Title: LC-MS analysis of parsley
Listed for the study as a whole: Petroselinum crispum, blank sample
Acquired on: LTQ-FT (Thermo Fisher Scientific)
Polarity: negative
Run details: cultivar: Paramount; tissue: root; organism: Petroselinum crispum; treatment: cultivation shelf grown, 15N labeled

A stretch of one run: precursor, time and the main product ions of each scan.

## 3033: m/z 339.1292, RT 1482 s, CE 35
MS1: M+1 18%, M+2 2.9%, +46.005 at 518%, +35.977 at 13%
**>33%** 207.0398
**8-33%** 161.0571
**<8%** 101.0051, 293.1177

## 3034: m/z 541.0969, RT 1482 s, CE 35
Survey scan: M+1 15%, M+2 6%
**>33%** 475.2996, 476.3075, 507.2259, 508.2549, 523.1503, 524.2133
**8-33%** 257.1494, 327.1596, 328.1598, 345.1834, 346.2071, 377.2384, 378.2740, 387.3326, 388.3126, 411.0988, 412.2492, 431.2881, 432.3239, 440.1625, 457.2521, 458.1941, 464.2582, 466.2644, 474.2001, 489.1766, 490.2306, 506.1841
**<8%** 199.0623, 258.1095, 275.1660, 414.2441, 437.1133, 439.1990, 446.2444, 463.3707

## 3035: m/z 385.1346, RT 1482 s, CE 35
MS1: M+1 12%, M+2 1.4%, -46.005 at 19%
**>33%** 341.1614
**8-33%** 340.3213
**<8%** 339.1955

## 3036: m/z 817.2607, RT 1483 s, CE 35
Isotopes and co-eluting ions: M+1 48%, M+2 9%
**>33%** 507.0552
**8-33%** 579.3685, 617.1700, 635.0776, 689.5564, 770.8905
**<8%** 773.6660

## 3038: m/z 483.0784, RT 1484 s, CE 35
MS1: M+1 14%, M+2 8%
**>33%** 373.2043, 417.2804, 439.2334
**8-33%** 199.0245, 287.1982, 353.2509, 361.0978, 405.2600, 416.4711, 438.1177, 465.2004
**<8%** 233.2024, 265.2296, 275.1373, 327.1591, 329.1854, 355.2615, 363.1631, 372.1917, 387.1941, 399.2245, 404.0840, 421.0995, 449.2492, 464.0179

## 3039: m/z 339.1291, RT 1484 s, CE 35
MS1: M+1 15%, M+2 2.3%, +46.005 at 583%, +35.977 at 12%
**>33%** 207.0790
**8-33%** 160.9680
**<8%** 100.9905, 233.1230

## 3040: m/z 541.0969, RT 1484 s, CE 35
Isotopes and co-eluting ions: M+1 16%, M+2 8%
**>33%** 458.2974, 475.2048, 476.3303, 508.2112, 523.3411, 524.2566
**8-33%** 256.2955, 257.0787, 327.2548, 328.2422, 345.1555, 346.2620, 377.1559, 378.2420, 386.9822, 388.1526, 411.1258, 412.1976, 432.2976, 440.2254, 457.2358, 466.1003, 474.2831, 489.1120, 490.1841, 507.1911
**<8%** 181.0916, 258.1370, 275.1819, 400.0578, 414.3535, 431.2878, 439.0972, 446.2254, 464.1974, 506.1697

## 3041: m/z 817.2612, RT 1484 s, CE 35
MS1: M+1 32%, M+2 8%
**>33%** 477.3974, 542.8477, 667.1318, 785.0385
**8-33%** 416.1256, 567.2366, 579.0541, 669.5967

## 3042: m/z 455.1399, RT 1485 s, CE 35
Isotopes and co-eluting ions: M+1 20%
**>33%** 339.2174
**8-33%** 409.2481
**<8%** 333.2109

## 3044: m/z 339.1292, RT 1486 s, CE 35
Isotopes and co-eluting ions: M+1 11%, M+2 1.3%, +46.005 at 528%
**>33%** 207.0486
**<8%** 100.8902, 160.9584, 233.1217

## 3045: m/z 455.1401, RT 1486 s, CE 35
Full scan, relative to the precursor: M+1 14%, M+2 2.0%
**>33%** 339.2619
**8-33%** 409.2144
**<8%** 333.3141, 411.2840, 437.3053

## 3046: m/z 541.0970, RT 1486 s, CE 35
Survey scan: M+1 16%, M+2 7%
**>33%** 458.2211, 475.3903, 476.3419, 508.1840, 524.2323
**8-33%** 257.1369, 328.1912, 345.2635, 346.2770, 377.2036, 378.1646, 388.1818, 411.0955, 412.1505, 440.1432, 457.3752, 464.1782, 490.2633, 506.1673, 507.3697, 523.1388
**<8%** 199.0721, 258.1017, 275.1490, 276.1462, 292.1160, 327.1584, 387.2324, 406.3008, 414.2217, 422.0818, 432.2111, 438.1700, 446.1229, 466.2604, 474.3380

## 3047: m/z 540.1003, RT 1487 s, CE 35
**>33%** 456.2569, 474.2115, 506.2385, 522.1281
**8-33%** 344.2384, 376.1813, 386.1315, 410.1204, 430.2699, 438.2054, 488.2968
**<8%** 199.1835, 232.0294, 254.2149, 257.1550, 274.1581, 288.1254, 322.0193, 326.1386, 345.2711, 358.0471, 360.2021, 377.2406, 392.1094, 398.0941, 399.2885, 403.7111, 411.1793, 412.2334, 436.3308, 439.3099, 444.2208, 462.2224, 464.1440, 504.2621, 508.2622

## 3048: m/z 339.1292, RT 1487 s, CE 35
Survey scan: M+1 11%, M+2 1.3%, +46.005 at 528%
**>33%** 207.0458
**8-33%** 160.9899, 208.0527

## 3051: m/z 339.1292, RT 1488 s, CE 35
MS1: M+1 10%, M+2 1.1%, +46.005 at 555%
**>33%** 207.0787
**8-33%** 160.9968, 208.0437

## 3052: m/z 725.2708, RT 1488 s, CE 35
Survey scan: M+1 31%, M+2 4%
**>33%** 705.3665
**8-33%** 385.1092, 593.4527, 704.4122, 707.6003
**<8%** 329.0477, 384.0979, 443.1844, 459.4822, 477.2856, 483.2957, 517.2225, 555.1442, 555.8965, 576.3422, 594.5974, 689.2121

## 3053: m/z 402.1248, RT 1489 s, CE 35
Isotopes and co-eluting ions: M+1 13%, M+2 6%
**>33%** 238.1605, 309.2354, 314.2135, 339.8861, 384.7531

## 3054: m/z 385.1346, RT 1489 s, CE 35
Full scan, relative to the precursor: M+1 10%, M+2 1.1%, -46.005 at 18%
**>33%** 341.1673
**8-33%** 339.1992
**<8%** 340.3164

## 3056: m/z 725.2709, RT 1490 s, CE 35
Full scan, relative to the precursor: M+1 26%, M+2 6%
**>33%** 704.4518, 705.3242
**8-33%** 383.1718, 593.2928
**<8%** 384.1392, 385.3905, 449.2773, 474.4545, 543.4686, 544.7658, 609.3684, 707.3425

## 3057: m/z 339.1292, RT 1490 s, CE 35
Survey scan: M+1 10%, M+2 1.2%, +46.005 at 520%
**>33%** 207.0645, 208.0681
**8-33%** 160.9926

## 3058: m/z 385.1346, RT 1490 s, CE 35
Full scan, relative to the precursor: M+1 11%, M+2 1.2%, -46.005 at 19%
**>33%** 341.1918
**8-33%** 339.2425
**<8%** 153.0474, 197.0163, 225.0337

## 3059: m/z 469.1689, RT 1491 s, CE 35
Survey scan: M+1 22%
**>33%** 339.2333, 384.9827, 423.0804
**8-33%** 451.3008
**<8%** 221.1474, 363.1988, 375.1602, 420.9975, 439.1205

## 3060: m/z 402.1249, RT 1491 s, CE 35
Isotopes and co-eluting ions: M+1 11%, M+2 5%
**>33%** 355.9963, 384.3036
**8-33%** 154.0524, 237.0072

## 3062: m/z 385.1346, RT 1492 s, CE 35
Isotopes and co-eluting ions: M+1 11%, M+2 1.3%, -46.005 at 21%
**>33%** 340.1863
**8-33%** 339.1424

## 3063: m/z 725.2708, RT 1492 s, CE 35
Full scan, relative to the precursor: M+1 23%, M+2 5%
**>33%** 704.3534, 705.3900
**<8%** 383.0568, 384.3663, 385.4144, 563.2004, 593.3196, 595.3100, 664.9299

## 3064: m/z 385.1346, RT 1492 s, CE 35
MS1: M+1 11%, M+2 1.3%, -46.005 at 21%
**>33%** 341.1711
**8-33%** 339.1909
**<8%** 152.9976, 340.1995

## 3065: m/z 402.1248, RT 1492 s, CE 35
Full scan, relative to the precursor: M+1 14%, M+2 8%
**>33%** 195.0485, 270.0148, 358.0131, 383.0288, 384.4630
**8-33%** 356.2252, 357.0055

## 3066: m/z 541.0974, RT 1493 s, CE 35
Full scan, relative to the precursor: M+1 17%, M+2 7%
**>33%** 457.1799, 475.2264, 507.1961, 523.1796
**8-33%** 257.1452, 327.1673, 345.2628, 377.2316, 387.3378, 411.2998, 439.2847, 489.1541, 522.2776
**<8%** 181.0344, 199.1060, 275.1473, 291.2043, 322.9417, 359.1604, 361.2357, 369.1050, 376.3196, 386.6719, 393.1894, 399.3034, 413.1660, 421.3002, 431.3905, 437.3671, 445.2807, 453.2469, 463.2507, 465.2236, 474.1251, 505.1598, 506.1868

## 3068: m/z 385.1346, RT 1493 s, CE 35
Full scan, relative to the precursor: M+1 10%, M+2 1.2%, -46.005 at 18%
**>33%** 340.2252
**8-33%** 339.3950

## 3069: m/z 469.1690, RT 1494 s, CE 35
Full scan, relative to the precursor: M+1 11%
**>33%** 339.1672
**8-33%** 384.9715, 423.0607
**<8%** 355.0858, 425.2400, 438.1406, 451.0323

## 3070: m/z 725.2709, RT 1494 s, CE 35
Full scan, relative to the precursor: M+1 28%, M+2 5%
**>33%** 594.3375, 705.5791, 706.4548
**8-33%** 460.1771, 480.3193, 495.7865, 519.2477, 592.1194, 707.7499, 708.7530
**<8%** 288.9637, 314.1935, 404.3091, 444.4952

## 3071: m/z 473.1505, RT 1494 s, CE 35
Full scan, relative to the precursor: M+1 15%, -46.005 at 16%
**>33%** 341.1034, 453.2484, 455.3036
**8-33%** 337.3284, 339.4217, 340.1601, 381.1491, 395.9660, 429.7679
**<8%** 221.0288, 383.0675, 411.1470, 427.3383

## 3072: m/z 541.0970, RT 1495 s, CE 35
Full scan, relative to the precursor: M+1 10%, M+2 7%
**>33%** 345.2073, 377.2084, 457.2404, 475.2319, 507.3080, 523.2619
**8-33%** 257.0419, 323.0395, 327.2439, 387.1568, 411.1493, 431.2671, 439.3039, 474.3621, 489.3099, 522.4279
**<8%** 199.0144, 275.1544, 291.1700, 344.0742, 361.2581, 376.1970, 393.1574, 399.1334, 405.2313, 413.1749, 419.2234, 437.1710, 445.2953, 463.1922, 465.1893, 471.1378, 479.2414, 488.5497, 497.0784, 505.2308

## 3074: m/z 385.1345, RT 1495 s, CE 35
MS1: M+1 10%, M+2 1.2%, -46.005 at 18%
**>33%** 340.2030
**8-33%** 339.2622

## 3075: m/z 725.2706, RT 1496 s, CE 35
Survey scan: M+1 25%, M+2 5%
**>33%** 705.3138, 706.3667
**8-33%** 289.2719, 443.1651, 515.1053, 594.2631, 600.1187, 682.0834, 708.6927
**<8%** 386.1385, 386.9757, 590.2612, 592.4649

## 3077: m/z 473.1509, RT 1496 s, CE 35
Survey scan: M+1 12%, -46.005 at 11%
**>33%** 453.2346, 455.3175
**8-33%** 373.2808, 375.1401, 387.2909, 439.3433
**<8%** 132.8904, 156.1815, 307.1999, 310.0187, 322.3417, 337.0808, 340.2855, 341.3406, 363.3692, 381.3042, 400.1520, 401.2184, 409.3340, 411.3805, 427.3171, 445.2907

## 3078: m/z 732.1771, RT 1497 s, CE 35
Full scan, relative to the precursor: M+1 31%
**>33%** 600.2540
**<8%** 334.1479, 362.1804, 392.1786, 452.1932, 466.2239, 468.2108, 494.2257, 524.2500, 601.3127, 642.2573

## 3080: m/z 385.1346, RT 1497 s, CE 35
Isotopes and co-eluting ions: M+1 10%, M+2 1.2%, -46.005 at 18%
**>33%** 339.1606

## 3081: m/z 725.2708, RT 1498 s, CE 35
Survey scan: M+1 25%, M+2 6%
**>33%** 705.3560, 706.4122, 707.3356
**8-33%** 364.1146, 387.1775, 462.3135, 524.1366, 534.6232, 584.5971, 594.5316, 690.3090, 696.3317
**<8%** 444.8668, 467.2689, 516.9403, 538.4062, 575.8026, 595.5087, 618.2355, 680.3842, 708.3293

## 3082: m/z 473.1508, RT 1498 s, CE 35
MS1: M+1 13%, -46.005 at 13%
**>33%** 453.2114, 455.3289
**8-33%** 240.9654, 383.4682, 423.3370, 427.2235, 454.6858, 461.5632
**<8%** 133.0976, 181.9016, 203.0213, 237.0037, 327.1107, 339.3221, 341.4130, 347.1479, 381.0748, 393.1669, 399.3319, 442.9762
